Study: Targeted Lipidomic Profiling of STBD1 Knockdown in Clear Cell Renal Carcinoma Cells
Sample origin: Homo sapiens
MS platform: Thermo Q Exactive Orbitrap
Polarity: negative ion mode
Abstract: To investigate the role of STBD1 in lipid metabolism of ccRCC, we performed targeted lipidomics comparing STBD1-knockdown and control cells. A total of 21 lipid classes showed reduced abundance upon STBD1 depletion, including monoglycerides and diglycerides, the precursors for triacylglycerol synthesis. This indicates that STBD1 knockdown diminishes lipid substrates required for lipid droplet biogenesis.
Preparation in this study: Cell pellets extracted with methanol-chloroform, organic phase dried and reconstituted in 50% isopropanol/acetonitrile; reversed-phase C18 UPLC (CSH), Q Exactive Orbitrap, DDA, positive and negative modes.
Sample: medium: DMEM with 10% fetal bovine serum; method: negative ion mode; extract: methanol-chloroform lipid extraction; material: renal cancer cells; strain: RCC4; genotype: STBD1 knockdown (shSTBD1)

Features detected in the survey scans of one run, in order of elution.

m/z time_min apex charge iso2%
550.3524 2.12 1.2e4 - -
466.3309 2.12 1.2e4 - -
572.2591 2.15 2.3e4 - -
655.4226 2.15 1.8e4 1 -
552.3683 2.20 5.5e4 1 -
600.3893 2.20 2.1e4 1 -
438.3001 2.23 1.6e5 1 4
530.2871 2.25 1.5e4 - -
401.1433 2.26 2.8e4 1 -
512.3366 2.26 1.4e4 1 -
464.3161 2.31 4.1e4 1 -
358.2428 2.31 1.6e4 - -
462.2747 2.34 1.8e4 1 -
461.2706 2.41 5.9e4 - -
377.1432 2.41 1.9e4 1 -
346.8722 2.41 1.8e4 - -
348.8700 2.41 1.3e4 - -
328.2320 2.49 1.4e4 - -
271.2283 2.52 8.8e4 1 -
636.3505 2.52 5.3e4 1 -
508.3415 2.52 2.6e4 - -
704.3380 2.52 2.5e4 1 -
840.3116 2.52 1.3e4 - -
450.2998 2.54 3.3e4 1 -
523.3496 2.56 1.9e4 1 -
772.3256 2.56 1.7e4 - -
427.1588 2.59 6.7e4 1 8
594.3787 2.61 3.8e4 1 -
472.1565 2.61 3.6e4 1 -
456.1618 2.61 2.1e4 1 -
419.3026 2.61 1.3e4 - -
327.1275 2.64 1.5e5 - -
297.2440 2.64 7.2e4 1 -
356.1301 2.64 3.7e4 - -
548.2980 2.64 3.6e4 1 -
372.1251 2.64 2.9e4 - -
616.2853 2.64 2.1e4 1 -
346.1014 2.64 1.7e4 - -
357.1321 2.64 1.5e4 - -
428.1877 2.67 2.8e4 - -
328.1351 2.67 2.4e4 - -
464.1640 2.67 1.2e4 - -
418.3004 2.69 1.4e4 - -
506.3258 2.72 2.0e4 1 -
658.3906 2.76 1.3e4 1 -
412.1929 2.78 5.0e4 1 -
454.1354 2.78 2.8e4 1 75
490.1122 2.78 1.8e4 - -
491.1557 2.78 1.6e4 - -
429.1957 2.81 8.1e4 1 -
667.5339 2.81 4.9e4 1 -
382.1459 2.81 3.7e4 1 -
398.1408 2.81 2.8e4 1 -
429.2671 2.81 2.7e4 1 -
473.2835 2.81 2.1e4 1 -
403.2676 2.81 1.9e4 - -
372.1171 2.81 1.3e4 - -
396.3489 2.81 1.3e4 - -
666.5375 2.81 1.3e4 - -
455.1923 2.81 1.3e4 - -
462.2553 2.81 1.2e4 - -
455.2106 2.81 1.2e4 - -
353.1431 2.83 8.3e4 - -
403.1587 2.83 4.7e4 1 -
354.1509 2.83 2.1e4 - -
492.1089 2.83 2.0e4 - -
432.1614 2.83 1.9e4 - -
486.1929 2.83 1.6e4 - -
448.1567 2.89 2.7e4 1 -
552.3676 2.89 2.0e4 1 -
429.1746 2.96 5.1e4 1 -
474.1723 2.99 3.1e4 1 -
458.1775 2.99 2.1e4 - -
342.2475 3.01 4.3e4 1 -
554.3835 3.04 5.9e4 1 -
582.3787 3.04 1.2e4 - -
424.1566 3.06 4.7e4 1 -
532.3028 3.06 4.6e4 1 -
600.2906 3.06 2.6e4 1 -
668.2772 3.06 1.6e4 - -
379.1587 3.09 1.1e5 1 -
408.1616 3.09 2.1e4 1 -
248.9868 3.11 3.1e4 - -
348.8697 3.11 1.3e4 - -
341.1430 3.18 3.5e4 - -
534.3185 3.18 1.5e4 - -
466.3311 3.21 1.6e5 1 4
340.2860 3.25 1.5e4 - -
701.3519 3.32 3.5e4 1 -
577.3456 3.37 4.2e4 1 36
367.1588 3.37 2.2e4 - -
541.3688 3.37 1.9e4 - -
604.3643 3.37 1.5e4 - -
587.3744 3.39 3.6e4 1 -
405.1745 3.42 2.1e4 1 -
398.2345 3.45 1.5e4 - -
481.3330 3.47 2.0e4 1 -
601.2804 3.47 1.5e4 - -
533.2925 3.49 4.4e4 1 -
550.2830 3.53 1.8e4 1 -
356.2634 3.62 1.3e4 - -
403.2646 3.64 1.8e4 1 -
299.2595 3.68 3.3e4 - -
596.3943 3.70 2.1e4 1 -
647.3748 3.74 1.2e4 - -
447.3336 3.76 1.3e4 - -
551.3809 3.78 2.5e4 1 -
441.2036 3.78 2.4e4 - -
437.3045 3.80 1.5e4 - -
212.9105 3.86 2.2e4 - -
367.2645 3.86 2.1e4 - -
492.8976 3.86 2.0e4 - -
599.8714 3.86 1.3e4 - -
394.8909 3.89 5.4e4 - -
328.9040 3.89 4.5e4 - -
398.2133 3.89 3.0e4 - -
365.8878 3.89 2.5e4 - -
604.8723 3.89 2.1e4 - -
398.1617 3.89 2.0e4 - -
248.9097 3.89 1.9e4 - -
384.8627 3.89 1.6e4 - -
560.8854 3.89 1.6e4 - -
312.2054 3.89 1.5e4 - -
668.8422 3.89 1.5e4 - -
279.8568 3.89 1.5e4 - -
666.8422 3.89 1.5e4 - -
361.1637 3.89 1.5e4 - -
275.8796 3.89 1.5e4 - -
201.8587 3.89 1.4e4 - -
393.8941 3.89 1.3e4 - -
508.3410 3.89 1.3e4 - -
402.8849 3.89 1.3e4 - -
574.8499 3.89 1.2e4 - -
605.8882 3.89 1.2e4 - -
594.3962 3.91 1.5e5 1 18
353.1639 3.91 6.8e4 1 -
255.2329 3.91 6.6e4 - -
439.8889 3.91 4.5e4 - -
464.8790 3.91 4.3e4 - -
236.1053 3.91 4.0e4 - -
304.9144 3.91 3.8e4 - -
371.9013 3.91 3.8e4 - -
508.8766 3.91 3.3e4 - -
398.8865 3.91 3.3e4 - -
433.1134 3.91 3.1e4 - -
462.8793 3.91 3.0e4 - -
600.8540 3.91 2.9e4 - -
644.8517 3.91 2.7e4 - -
384.8847 3.91 2.4e4 - -
598.8544 3.91 2.4e4 - -
239.9492 3.91 2.4e4 - -
375.8782 3.91 2.2e4 - -
452.8724 3.91 2.1e4 - -
316.8972 3.91 2.1e4 - -
330.8994 3.91 2.0e4 - -
594.8382 3.91 1.9e4 - -
326.9038 3.91 1.9e4 - -
308.9164 3.91 1.8e4 - -
431.1131 3.91 1.7e4 - -
392.1245 3.91 1.6e4 - -
427.1145 3.91 1.6e4 - -
231.8710 3.91 1.5e4 - -
569.8484 3.91 1.4e4 - -
520.8596 3.91 1.4e4 - -
476.0862 3.91 1.4e4 - -
356.9221 3.91 1.4e4 - -
382.1667 3.91 1.4e4 - -
453.9266 3.91 1.4e4 - -
456.8619 3.91 1.4e4 - -
1365.9759 3.91 1.3e4 - -
273.8814 3.91 1.2e4 - -
417.1185 3.91 1.2e4 - -
463.8966 3.91 1.2e4 - -
372.1378 3.91 1.2e4 - -
288.9363 3.91 1.2e4 - -
537.1224 3.91 1.2e4 - -
388.8742 3.91 1.2e4 - -
460.8576 3.91 1.2e4 - -
396.8913 3.94 7.5e4 - -
473.2831 3.94 7.0e4 1 -
371.1533 3.94 5.9e4 - -
440.8894 3.94 4.7e4 - -
390.9020 3.94 4.1e4 - -
239.9029 3.94 4.0e4 - -
354.1506 3.94 3.9e4 - -
576.8642 3.94 3.6e4 - -
532.8664 3.94 3.5e4 - -
390.1277 3.94 3.3e4 - -
530.8667 3.94 2.8e4 - -
430.1138 3.94 2.6e4 - -
466.8744 3.94 2.4e4 - -
458.8628 3.94 2.4e4 - -
446.3313 3.94 2.2e4 - -
458.8896 3.94 2.2e4 - -
468.8970 3.94 2.0e4 - -
514.1336 3.94 2.0e4 - -
339.2332 3.94 2.0e4 - -
372.9020 3.94 1.9e4 - -
434.1434 3.94 1.9e4 - -
388.8591 3.94 1.9e4 - -
